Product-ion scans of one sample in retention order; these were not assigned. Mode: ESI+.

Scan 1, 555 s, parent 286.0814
215.889|21.8 217.032|15.0 226.886|5.1 228.119|100.0 229.118|23.2
229.204|10.7 256.917|18.1 284.331|23.4

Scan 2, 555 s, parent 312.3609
97.102|19.3 139.156|16.3 228.124|11.3 271.207|4.1 293.245|19.1
310.308|12.2 312.362|100.0

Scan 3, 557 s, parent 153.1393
111.621|5.2 112.080|17.2 153.140|100.0

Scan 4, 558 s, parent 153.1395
152.098|17.1 153.137|100.0 153.163|12.6

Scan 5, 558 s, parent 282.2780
80.950|16.6 83.084|15.2 125.130|22.8 204.180|5.4 240.262|16.1
243.000|22.0 263.867|26.5 282.275|100.0

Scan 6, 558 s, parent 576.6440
233.184|9.4 327.376|3.0 457.016|4.5 511.109|4.2 516.983|5.8
518.947|5.3 573.617|4.2 574.579|3.9 574.630|11.6 576.643|100.0

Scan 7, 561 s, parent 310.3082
80.948|35.0 180.072|41.9 194.155|38.7 250.247|8.3 268.313|26.3
269.116|24.4 294.244|24.9 310.306|100.0

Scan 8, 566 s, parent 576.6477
228.119|12.3 298.353|15.0 312.331|9.9 325.368|8.0 326.383|13.6
434.775|9.9 480.948|8.5 509.302|7.4 574.620|9.1 576.649|100.0

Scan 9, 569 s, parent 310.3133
80.950|100.0 138.904|92.8 291.118|55.7

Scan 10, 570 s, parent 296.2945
228.124|21.1 254.288|21.4 272.972|25.1 296.299|100.0

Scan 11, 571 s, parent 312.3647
164.949|3.9 254.011|3.9 269.144|12.6 269.301|13.5 300.871|3.0
310.256|13.9 310.303|25.0 312.363|100.0

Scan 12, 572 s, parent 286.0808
80.951|12.1 203.089|4.6 228.120|100.0 229.122|19.6 230.123|23.4
240.117|17.8 243.889|18.8 245.882|17.5 284.326|29.4

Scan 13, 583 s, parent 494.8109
243.941|84.9 271.335|97.7 316.796|61.6 319.801|58.2 320.800|57.0
362.780|80.2 363.996|72.1 487.804|65.1 489.806|100.0 493.167|89.6

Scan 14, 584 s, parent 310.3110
97.102|100.0 107.974|73.0 125.135|100.0 165.950|24.3 190.065|24.3
196.869|74.4 262.179|14.9 268.297|86.5 287.963|67.6

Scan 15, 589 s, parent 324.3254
143.088|6.8 196.867|33.2 215.887|21.1 282.308|7.9 319.696|6.8
322.307|17.4 324.325|100.0

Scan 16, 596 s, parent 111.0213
110.073|13.4 111.019|11.6 111.053|18.6 111.072|4.1 111.094|100.0
111.126|15.3

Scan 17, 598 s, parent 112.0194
83.997|9.9 88.005|26.0 89.003|16.9 91.007|17.6 98.962|10.1
100.015|44.5 101.013|17.5 109.017|13.2 110.019|13.2 112.019|100.0

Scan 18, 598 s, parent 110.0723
87.005|70.4 88.006|100.0 91.007|44.2 96.011|26.6 98.015|66.7
98.961|46.6 99.014|26.8 99.948|26.0 100.013|63.6 110.070|64.5

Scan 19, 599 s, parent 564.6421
186.927|9.8 213.121|8.2 240.882|8.6 298.342|8.3 344.887|11.1
390.195|9.1 390.869|9.8 404.891|9.1 481.221|11.6 564.645|100.0

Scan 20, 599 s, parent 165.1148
84.962|61.7 103.964|77.6 109.970|81.3 115.968|62.6 119.977|100.0
125.989|78.5 126.014|89.7 143.947|58.0 153.963|66.4 154.988|86.9

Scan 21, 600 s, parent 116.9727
75.943|41.2 108.961|100.0 109.954|37.7 110.941|47.4 112.982|88.6
113.965|68.4 114.955|50.0 116.972|63.2

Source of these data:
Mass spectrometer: maXis
Sample: run type: blank
Study: skin swabs
Repository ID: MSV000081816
